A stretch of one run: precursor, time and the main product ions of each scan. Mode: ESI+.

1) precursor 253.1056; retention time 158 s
M/Z,Relative
57.0710,77
121.0287,80
124.9932,86
139.0410,119
153.0503,85
179.0815,82
179.1047,100
192.0675,80
193.0839,191
195.0937,97
196.0676,79
196.9131,125
198.9258,80
212.0547,79
230.1044,79
234.9488,107
236.9401,126
242.1012,79
249.0673,79
251.0957,112
251.1250,153
253.1049,999

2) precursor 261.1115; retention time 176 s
M/Z,Relative
101.0118,39
109.1002,38
129.0530,42
137.0972,46
140.0540,45
141.0734,39
149.0974,45
171.0835,39
176.0537,45
177.0732,54
183.1344,155
184.0451,73
188.0848,40
196.0784,39
219.0958,148
233.0616,39
233.1144,188
234.1132,57
247.0749,42
253.1352,42
259.1331,43
261.1080,999

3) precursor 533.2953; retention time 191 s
M/Z,Relative
95.0894,97
113.0225,154
149.0912,104
195.0546,102
211.1398,93
231.0982,107
239.1216,147
250.1775,393
261.1217,105
289.1332,117
304.8692,97
305.1335,250
306.1417,228
308.1951,128
363.1063,114
377.1972,121
405.1696,98
411.2239,102
416.2049,98
431.1783,102
531.2947,195
533.2931,999

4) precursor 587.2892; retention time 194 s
M/Z,Relative
125.0955,50
169.0892,60
185.0979,66
187.1149,49
187.1665,46
188.1235,56
189.1322,44
249.1059,64
283.1016,54
305.1345,202
306.1402,54
309.1301,999
310.1364,57
324.1533,44
353.1777,65
371.1897,44
372.1888,61
428.1830,50
443.2274,69
447.6786,45
530.2852,51
585.3054,118

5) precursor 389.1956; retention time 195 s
M/Z,Relative
107.0882,95
109.1034,109
133.0978,117
159.1273,98
210.0624,169
243.1908,125
249.1125,116
253.1138,117
284.1027,100
309.1300,801
309.1654,119
310.1286,173
311.1436,108
315.1543,163
325.2230,133
329.1766,269
331.1496,150
345.1298,97
371.1718,133
375.2090,100
387.1834,209
389.1945,999

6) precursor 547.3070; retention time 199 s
M/Z,Relative
139.0738,183
147.0842,116
149.0920,161
189.0965,116
241.1370,114
291.1402,120
305.1383,124
319.1700,112
323.1756,164
326.1845,114
329.1568,219
337.1526,110
338.1436,114
373.1812,138
432.2390,126
487.2595,199
507.2328,116
532.3637,148
533.4015,122
545.2657,223
545.3112,144
547.3083,999

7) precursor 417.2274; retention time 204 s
M/Z,Relative
109.0995,54
191.0683,32
283.1645,28
289.1438,35
304.1569,25
331.1928,26
333.2070,87
339.1378,32
343.1892,35
344.1873,29
357.1719,32
357.2015,57
358.2069,35
359.2244,27
371.1870,30
371.2190,25
399.2100,25
414.2274,29
415.1266,54
415.1732,24
415.2280,185
417.2249,999

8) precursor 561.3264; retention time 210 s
M/Z,Relative
146.0745,76
200.1013,82
217.0161,90
225.1601,79
352.2466,81
360.6788,81
377.0112,82
384.1712,77
387.1948,273
388.2004,128
401.1994,112
403.2204,77
403.7202,89
404.4924,104
415.2102,79
445.2447,107
468.7015,82
494.2477,79
495.9838,85
559.2535,126
559.3090,115
561.3221,999

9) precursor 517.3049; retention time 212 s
M/Z,Relative
197.1164,78
218.1294,40
235.1333,71
255.1591,42
267.0921,37
289.1407,45
343.1765,55
355.1862,50
358.2120,47
375.2097,43
383.1890,40
405.4507,37
409.2066,43
415.2087,49
471.2763,43
475.2735,47
481.3214,39
497.2879,55
508.2856,43
515.2377,75
515.2944,43
517.3043,999

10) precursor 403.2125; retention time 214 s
M/Z,Relative
121.1166,119
133.1004,98
163.0710,100
165.1234,98
179.1086,165
181.0824,100
214.1500,108
241.1200,104
242.1241,119
257.1229,100
274.1809,102
301.1416,137
306.1326,110
318.6804,108
327.0343,114
331.2083,98
344.2252,135
358.1895,108
359.1394,98
366.1893,114
401.1888,131
403.2097,999

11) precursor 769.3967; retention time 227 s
M/Z,Relative
355.1873,231
356.1921,58
437.1933,999
438.1966,268
439.1982,87

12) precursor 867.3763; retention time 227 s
M/Z,Relative
181.1358,54
237.1273,57
243.0825,56
243.8123,64
383.2285,56
385.1596,57
389.1934,56
391.2851,58
399.1948,57
437.1950,491
438.1941,120
453.1649,999
453.2375,67
454.1711,273
455.1660,182
455.2361,58
493.6738,61
531.2441,60
535.7493,58
544.1759,61
593.2136,58
614.1329,60

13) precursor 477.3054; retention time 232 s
M/Z,Relative
109.1006,52
149.0999,34
199.1656,29
201.1264,28
207.0307,33
235.1366,40
241.1071,34
313.1865,28
317.1652,34
330.6727,33
347.6571,34
351.1878,28
365.1467,29
410.0570,29
415.1347,29
416.2291,29
426.9988,28
428.6991,29
429.2159,29
474.3087,39
475.2669,394
477.3035,999

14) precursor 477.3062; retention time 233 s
M/Z,Relative
81.1133,22
156.1187,20
171.0266,18
192.0116,20
207.1333,19
231.8907,19
257.1095,19
278.8301,19
287.1333,18
311.0582,19
315.0834,24
320.1593,21
334.1516,20
344.2022,18
347.1255,20
369.2015,18
397.2452,23
399.2134,27
408.2440,19
461.2386,20
475.2664,221
477.3036,999

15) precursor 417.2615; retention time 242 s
M/Z,Relative
117.0724,86
119.0883,155
125.1182,78
135.0879,82
146.9857,79
152.0206,79
213.0766,72
215.1532,75
220.1153,76
222.1189,78
267.0532,76
334.2090,90
342.7019,79
359.1621,75
371.1562,99
373.1694,81
385.1444,76
411.1872,73
411.3193,78
415.2452,266
415.3094,93
417.2601,999

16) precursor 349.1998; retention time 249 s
M/Z,Relative
109.0984,59
119.1054,42
151.1188,57
163.0683,44
170.0755,46
216.1525,47
241.1562,45
247.1553,48
256.0706,44
269.1093,47
270.0995,46
287.1666,45
301.0416,50
303.8869,45
304.2513,43
306.1568,44
308.9736,68
327.1168,51
334.2504,46
335.2978,59
347.1876,106
349.1983,999

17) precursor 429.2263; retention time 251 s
M/Z,Relative
95.0525,67
153.0576,70
167.1394,72
231.1336,106
241.1176,71
249.1363,74
295.1180,75
295.1770,96
329.1353,82
334.0098,74
335.8711,78
349.2033,167
350.8878,89
351.1905,101
355.0577,88
357.2085,85
359.2404,91
372.0273,79
383.1461,84
409.3426,97
427.2087,188
429.2226,999

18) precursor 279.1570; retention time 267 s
M/Z,Relative
117.0721,96
119.0863,117
121.0999,86
129.0601,91
133.1016,145
135.1166,135
138.0620,94
139.0856,101
139.1138,86
149.1342,114
154.0936,92
179.9616,159
203.1055,122
205.0988,91
219.1521,106
222.1243,92
234.1025,86
241.1961,119
277.1387,175
277.1809,182
277.2152,571
279.1546,999

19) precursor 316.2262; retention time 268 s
M/Z,Relative
109.1001,98
117.0719,111
119.0832,97
135.1167,93
153.0845,160
165.0537,95
168.0719,100
175.0819,97
208.2056,91
210.1024,104
226.0957,91
240.0101,95
240.9937,164
250.8857,95
251.1980,118
255.1768,122
262.1498,98
267.0586,108
277.1274,89
299.1979,124
314.2370,155
316.2226,999

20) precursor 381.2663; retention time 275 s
M/Z,Relative
113.9618,104
129.0917,92
152.9468,98
172.1032,92
174.1065,94
179.2147,118
181.0981,102
222.7446,94
234.8948,118
238.1455,108
261.8770,106
307.2019,118
312.9355,94
314.1443,114
326.1846,106
333.1677,137
343.8994,100
361.2787,100
363.2502,100
379.1272,100
379.2434,170
381.2629,999

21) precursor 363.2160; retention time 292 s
M/Z,Relative
107.0474,38
109.0605,38
140.1435,38
157.1021,39
169.0433,39
177.2188,40
193.1490,40
237.0712,37
254.1100,42
264.8900,41
265.0455,37
287.1393,45
300.8918,41
303.1539,38
315.0296,47
324.1703,43
341.1360,97
341.9194,39
343.4226,47
347.3509,48
361.2322,219
363.2133,999

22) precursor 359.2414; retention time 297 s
M/Z,Relative
100.0731,50
107.0972,50
154.1579,46
187.0850,51
194.1163,54
194.9075,69
196.0846,50
224.8947,50
225.2142,49
241.1004,55
252.1079,54
280.9148,48
284.2707,48
286.2271,59
288.9265,49
290.9403,49
312.0141,58
312.3798,49
335.1860,47
357.1933,62
357.2353,73
359.2397,999

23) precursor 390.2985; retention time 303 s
M/Z,Relative
149.0225,149
175.0701,251
207.1301,121
208.1023,95
213.1224,93
239.1219,253
251.1087,100
253.1640,97
273.0967,100
289.0112,95
317.1725,97
317.1993,102
327.9012,95
329.1530,99
331.1022,93
373.2353,132
380.8740,99
387.1259,112
387.2420,99
388.2133,130
388.2612,97
390.2971,999

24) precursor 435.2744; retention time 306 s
M/Z,Relative
173.1309,62
183.1043,73
194.9823,62
218.0907,62
227.0846,62
289.1536,65
307.1983,71
313.2242,64
317.1677,62
318.1645,107
347.1255,66
350.1878,62
351.1754,78
357.2042,182
375.2358,66
375.3477,84
381.8187,79
389.0200,64
417.2598,94
424.2422,66
433.2480,94
435.2703,999

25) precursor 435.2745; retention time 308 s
M/Z,Relative
110.9792,34
113.0985,36
120.0889,36
127.1092,41
139.0103,43
175.0741,35
181.0872,34
265.1772,43
272.0781,34
289.2177,39
340.7176,38
346.1506,36
358.2071,64
375.2155,49
393.2749,39
396.0585,36
412.2992,34
417.2562,76
418.2653,40
428.1700,34
433.2598,63
435.2712,999

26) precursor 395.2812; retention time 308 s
M/Z,Relative
111.1197,74
133.1069,82
135.1260,102
179.1074,105
181.0858,190
182.0845,82
193.9940,80
210.0708,74
230.9549,85
231.2151,77
233.1864,72
243.1936,79
260.9307,79
261.1815,79
307.2016,80
319.2242,294
323.1646,79
337.2391,109
372.1767,72
376.0804,74
393.2534,159
395.2776,999

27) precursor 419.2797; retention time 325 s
M/Z,Relative
59.0563,26
162.0658,25
167.1087,30
169.0155,31
177.0896,29
179.1124,47
187.0796,29
228.0848,25
257.1544,30
288.9137,31
317.1078,27
318.1720,28
321.2147,26
328.0676,26
329.8943,26
331.1680,29
336.2290,26
350.1621,27
351.8625,30
375.2054,25
417.1431,113
419.2771,999

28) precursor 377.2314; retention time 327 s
M/Z,Relative
109.0993,53
163.1495,53
209.1481,33
245.1880,31
263.1219,44
274.9191,31
277.2141,59
278.2225,47
279.1947,43
281.1917,31
288.9339,36
301.2160,55
316.0205,31
319.2278,240
320.2296,58
331.1570,31
353.1927,35
359.1326,40
359.2383,33
375.2147,36
375.2785,40
377.2301,999

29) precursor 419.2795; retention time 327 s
M/Z,Relative
169.9093,75
171.0761,82
175.1482,102
179.1093,160
205.1245,79
215.0797,81
235.1025,74
280.2213,74
291.1914,93
311.2585,75
315.1861,75
319.1987,74
335.1385,84
341.1122,106
343.0956,74
348.0126,75
361.0915,77
363.2353,88
373.0687,93
404.2448,135
417.1379,88
419.2751,999

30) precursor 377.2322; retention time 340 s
M/Z,Relative
122.1062,73
133.1024,80
135.1146,141
161.1397,85
176.0792,64
179.9562,74
189.0939,73
189.1185,65
263.1993,71
265.1014,79
277.2147,162
278.2224,68
293.2043,168
295.2197,71
295.2505,77
340.1562,67
347.2196,65
349.0231,73
353.2113,65
355.2116,126
375.2146,415
377.2283,999

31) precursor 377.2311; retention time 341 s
M/Z,Relative
135.0499,82
149.1287,80
168.0800,94
193.1193,85
208.1142,78
231.0975,96
235.1270,173
247.9693,118
249.1573,100
262.8961,80
265.1339,85
277.2118,116
293.2132,174
309.1728,76
320.2166,84
333.1703,80
347.2000,85
352.1985,102
354.8856,78
375.2129,403
375.2532,153
377.2292,999

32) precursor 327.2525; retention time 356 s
M/Z,Relative
161.1320,102
175.1112,64
183.1044,67
195.0851,80
217.1920,88
228.8969,65
229.2071,68
243.2218,85
253.1009,71
263.2057,70
264.1203,75
274.1440,82
276.9887,80
279.2049,74
284.8848,68
285.2703,114
286.3050,65
291.9254,80
296.0238,75
307.2242,67
325.2006,84
327.2498,999

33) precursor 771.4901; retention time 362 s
M/Z,Relative
149.0510,54
158.9567,62
177.0950,76
194.0886,76
202.1311,58
254.7504,58
303.1620,60
339.1844,83
378.2419,58
396.3367,54
407.2800,71
413.2666,54
431.2405,61
455.2222,60
506.2231,64
561.7307,77
573.1615,55
657.4467,66
720.4385,73
729.0920,61
769.3316,61
771.4850,999

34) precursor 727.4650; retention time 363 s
M/Z,Relative
101.0152,36
161.0869,32
173.0999,27
217.1575,27
290.1298,32
346.1850,27
394.3247,39
395.2195,50
412.3045,29
453.5393,30
517.2125,29
535.1417,29
567.3635,28
570.9769,29
609.3876,27
634.1113,30
640.6033,27
646.9207,31
658.7441,29
675.9165,29
725.3623,39
727.4604,999

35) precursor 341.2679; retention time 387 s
M/Z,Relative
121.0002,56
121.1163,58
132.0551,69
133.0648,48
138.0992,59
160.1281,47
161.1320,47
163.1418,47
173.9227,47
189.0418,56
189.1541,58
191.0641,56
207.1017,78
218.1407,60
219.0942,53
259.2875,51
273.8541,59
298.2779,54
327.2207,62
331.2220,62
335.1912,48
341.2652,999

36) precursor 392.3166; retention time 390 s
M/Z,Relative
140.1227,21
169.0800,19
176.0875,20
237.1434,35
263.1283,20
275.1567,19
282.1369,20
298.2299,22
311.0408,21
324.1748,22
327.8692,27
333.3009,23
334.2609,25
345.2015,45
363.1896,19
363.2541,24
365.1229,21
369.1741,40
371.2000,22
374.3113,23
390.3022,33
392.3134,999

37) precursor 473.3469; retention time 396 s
M/Z,Relative
119.0854,100
140.0659,88
157.0674,79
177.0945,86
180.0894,91
207.0125,79
221.0928,91
236.1404,100
315.1218,96
341.2056,96
371.1903,83
378.2215,79
397.7152,84
407.1904,84
407.7167,95
417.2491,175
434.2494,81
441.2535,88
445.7804,83
457.0157,81
469.5244,81
473.3434,999

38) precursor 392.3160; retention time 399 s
M/Z,Relative
109.0651,238
119.0836,233
163.1115,259
163.1470,228
167.0315,212
180.9242,228
186.8510,217
207.1249,310
220.1681,233
227.0940,248
279.1783,269
303.9631,259
304.1852,217
313.1578,217
326.9331,217
344.1990,264
348.1948,336
354.2673,238
369.1083,228
380.0285,233
390.2728,228
392.3129,999

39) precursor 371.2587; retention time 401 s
M/Z,Relative
112.1188,65
126.9391,64
201.1674,73
201.8653,65
210.1811,67
223.1968,132
255.1726,75
258.2751,109
270.3145,153
293.2093,65
296.1784,69
308.2979,122
311.7366,67
326.3011,95
335.2965,161
352.3216,98
353.3255,88
354.3334,200
361.7767,75
369.2639,235
369.3827,77
371.2557,999

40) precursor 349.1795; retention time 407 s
M/Z,Relative
107.0724,87
119.0715,105
121.1031,94
133.0863,87
134.0916,77
151.0964,431
208.1800,140
270.3152,105
284.8814,83
286.1392,77
289.1841,80
290.1914,80
291.2023,80
311.0792,84
311.1916,83
315.2617,77
329.1820,120
332.2946,102
333.2951,500
334.3017,199
347.2998,117
349.1763,999

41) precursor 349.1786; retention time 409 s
M/Z,Relative
121.1075,52
133.0829,98
140.1062,53
145.0972,72
151.0957,411
177.0285,55
193.1219,60
211.1803,53
226.1836,83
235.2031,63
250.1881,68
277.2152,59
320.9290,60
331.2184,59
332.2956,77
333.2966,561
333.6898,52
334.2916,97
335.3005,89
347.1751,54
347.2505,76
349.1768,999

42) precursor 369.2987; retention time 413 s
M/Z,Relative
116.9686,93
119.0833,64
123.8320,82
150.0486,61
208.1683,62
214.0153,76
227.1474,62
236.1102,70
236.9030,62
237.0960,73
237.9304,67
265.8015,64
309.1722,81
317.0363,65
322.2110,76
327.2239,70
357.6649,79
361.0492,70
367.1980,78
367.2425,64
367.2831,291
369.2978,999

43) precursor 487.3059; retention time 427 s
M/Z,Relative
110.9374,107
158.9290,82
159.1147,77
181.1061,91
191.0723,94
229.0686,84
282.1001,105
304.8934,96
331.8091,77
337.2158,77
387.1797,86
391.2334,84
399.3454,96
405.1335,91
405.1958,82
414.2702,84
427.2906,173
434.0138,96
441.1164,79
484.9954,79
485.2861,80
487.3020,999

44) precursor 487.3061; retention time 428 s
M/Z,Relative
101.0591,55
119.0879,54
129.0647,52
201.0149,62
284.2137,51
321.1969,55
361.2656,55
374.9241,52
377.1975,68
377.9284,62
413.8899,52
416.2336,71
422.8296,52
425.2601,56
427.2874,75
428.3398,55
441.1306,59
443.2597,56
444.8031,56
468.2199,59
485.3115,102
487.3029,999

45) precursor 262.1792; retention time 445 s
M/Z,Relative
86.0996,71
109.0985,51
131.0033,49
133.0983,54
147.1234,51
154.0842,65
179.1061,48
189.1656,48
207.1024,51
215.0833,43
219.1008,103
220.1032,55
221.0348,52
223.9517,44
226.0130,46
227.0615,50
228.1034,49
244.0677,57
246.0368,54
250.1246,54
251.1676,62
262.1771,999

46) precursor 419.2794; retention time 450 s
M/Z,Relative
129.9753,69
177.0923,68
265.1746,90
287.1235,55
288.2173,58
310.8726,55
324.1178,60
344.8455,60
353.2980,75
369.3569,80
372.2889,55
374.3078,69
380.0052,65
384.1797,59
387.2325,60
396.7211,59
399.3326,66
401.3027,70
408.9084,55
416.2702,55
417.2865,77
419.2787,999

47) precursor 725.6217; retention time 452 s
M/Z,Relative
128.9540,68
146.0917,77
219.0562,65
263.1254,66
263.1900,57
280.0616,70
287.1169,52
336.3168,59
370.3024,84
371.1378,54
373.7477,68
374.3006,999
375.2481,73
375.3028,179
376.3135,120
406.9709,66
412.1467,70
435.2841,54
537.7368,63
566.6475,62
573.2236,59
716.7200,52

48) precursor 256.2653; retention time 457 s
M/Z,Relative
74.9987,76
102.0891,82
105.0739,66
122.1041,76
133.9581,67
165.9273,87
165.9478,79
170.1092,76
187.1695,69
188.0063,80
194.9103,69
207.1678,57
215.1295,69
215.8921,72
232.9257,62
244.1480,107
254.1187,61
256.2634,999

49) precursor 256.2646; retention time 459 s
M/Z,Relative
86.9271,11
102.0938,18
119.0882,11
121.1014,10
139.1494,9
143.0551,11
150.0541,10
172.1273,13
172.1691,15
173.8603,11
173.9259,12
197.0290,11
200.1161,12
203.1061,10
212.2554,10
213.9184,10
218.9859,9
224.1855,9
227.1484,9
234.9414,12
251.8273,12
256.2636,999

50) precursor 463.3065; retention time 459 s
M/Z,Relative
175.0670,66
199.1600,88
205.0851,78
219.1008,73
224.0663,76
226.9505,67
235.1581,62
274.0460,88
285.1243,71
292.7396,88
326.3115,62
332.8225,64
341.9067,83
352.2891,69
401.1784,73
403.2341,71
406.2612,62
414.9929,78
422.3478,66
460.4411,73
461.3598,71
463.3037,999

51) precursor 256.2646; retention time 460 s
M/Z,Relative
82.9413,18
102.0885,21
107.0871,19
137.1188,23
141.1048,18
162.0128,17
181.9566,18
186.1825,20
186.9954,17
198.9408,18
209.1494,21
213.8908,21
213.9193,22
215.0276,21
216.9200,22
223.0721,26
223.0928,21
227.1272,17
229.2287,20
232.1550,37
237.0141,25
256.2625,999

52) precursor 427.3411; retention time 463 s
M/Z,Relative
158.8063,30
164.1197,37
170.0782,37
191.1002,32
220.9419,32
226.9547,76
245.1755,40
288.9218,98
313.2214,32
317.2499,31
319.2238,55
345.2377,266
346.2372,98
365.2756,46
383.9031,33
406.1082,33
411.1172,31
411.3715,31
425.1715,42
425.2645,43
425.3347,57
427.3403,999

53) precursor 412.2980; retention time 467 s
M/Z,Relative
376.3201,999
377.3225,266
412.2958,453

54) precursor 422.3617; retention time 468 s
M/Z,Relative
137.0982,57
151.1042,62
179.1139,52
183.0617,73
185.1357,68
191.1195,94
214.1733,55
226.9578,69
240.7548,52
246.1864,80
291.1410,55
301.2161,52
304.1266,58
312.8940,68
319.2296,101
365.2644,66
379.1797,54
382.2866,72
405.3547,52
420.2394,55
420.3397,61
422.3583,999

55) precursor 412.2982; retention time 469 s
M/Z,Relative
376.3183,999
377.3222,267
378.3240,37
412.2940,340

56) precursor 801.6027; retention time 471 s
M/Z,Relative
282.7188,81
298.1095,67
325.1681,97
353.9822,76
354.2781,76
376.2429,77
376.3159,999
377.3212,365
405.2435,74
406.2639,74
412.2942,714
413.2990,359
414.2918,482
415.2934,150
422.3581,110
435.9356,81
497.6921,69
594.8571,72
665.2977,89
724.7766,69
738.8779,76
797.4899,86

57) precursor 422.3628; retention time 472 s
M/Z,Relative
134.0202,95
138.9730,119
220.9394,134
247.0204,107
249.1773,109
263.1961,97
268.1433,101
288.9352,97
312.1896,107
334.1881,109
345.2375,138
353.2622,165
353.6716,111
355.2679,101
356.9242,107
361.2162,97
377.7733,119
407.2168,126
408.7631,101
413.3350,101
420.2987,130
422.3596,999

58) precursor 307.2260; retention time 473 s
M/Z,Relative
122.0598,33
135.0542,33
135.1189,31
156.0885,34
159.0315,37
189.9840,34
215.0412,34
223.0979,36
236.8538,34
238.0069,43
241.1337,34
242.0123,41
251.7912,28
281.8755,35
286.6911,38
296.7016,32
301.1544,30
305.1356,39
305.1793,43
305.2425,35
305.2700,42
307.2234,999

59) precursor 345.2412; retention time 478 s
M/Z,Relative
111.1135,54
149.0557,55
150.0682,65
152.0767,64
159.1122,61
187.9951,68
194.0523,51
200.2225,51
239.9735,54
248.1697,47
277.0582,90
277.1808,59
283.2121,31
297.1343,47
299.1757,56
313.2736,50
315.1999,50
342.2479,51
343.1985,51
343.2552,103
345.2376,999

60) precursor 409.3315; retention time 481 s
M/Z,Relative
95.0834,59
230.0030,49
238.0624,46
249.0921,49
256.9050,58
277.1341,49
280.2607,54
285.8864,51
343.2314,51
351.0856,52
360.8866,48
369.8994,54
376.3159,147
380.3846,49
381.3090,48
387.3922,65
392.0955,54
406.2794,47
406.6847,54
407.2319,50
407.3031,92
409.3258,999

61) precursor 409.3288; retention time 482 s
M/Z,Relative
141.1353,64
169.0153,69
171.1125,64
181.0445,65
189.1596,62
220.9325,61
226.9542,57
279.1128,60
307.1601,58
311.1882,57
322.2195,90
336.1740,69
344.6640,64
369.1693,62
372.2310,66
374.2959,62
376.3176,654
377.3173,103
382.8619,58
383.3411,60
386.7349,60
409.3282,999

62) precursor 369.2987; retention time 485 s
M/Z,Relative
135.8353,38
199.1485,32
206.0951,34
217.0607,29
243.1105,40
255.1574,31
258.2826,37
268.1078,37
279.8619,32
282.7461,31
289.1508,32
321.1246,33
324.1144,40
324.7059,42
328.1792,42
332.8183,34
336.1417,34
350.2698,32
352.2773,38
367.2750,61
367.3433,33
369.2977,999

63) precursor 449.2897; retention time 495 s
M/Z,Relative
47.9651,79
109.0630,81
262.7253,83
273.3245,85
277.1846,106
280.0850,96
289.1474,85
290.1433,87
291.1205,81
304.2652,85
305.2138,92
340.1457,85
350.2755,102
365.9835,85
373.3075,77
387.3346,83
398.7020,92
399.2148,98
407.3284,81
408.0518,87
432.1258,85
449.2892,999

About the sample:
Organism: Cyanobacteria
Instrument: maXis
Preparation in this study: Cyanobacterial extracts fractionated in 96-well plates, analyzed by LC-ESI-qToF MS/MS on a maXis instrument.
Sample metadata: method: LC-ESI-qToF MS/MS, maXis
Data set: Cyanobacteria
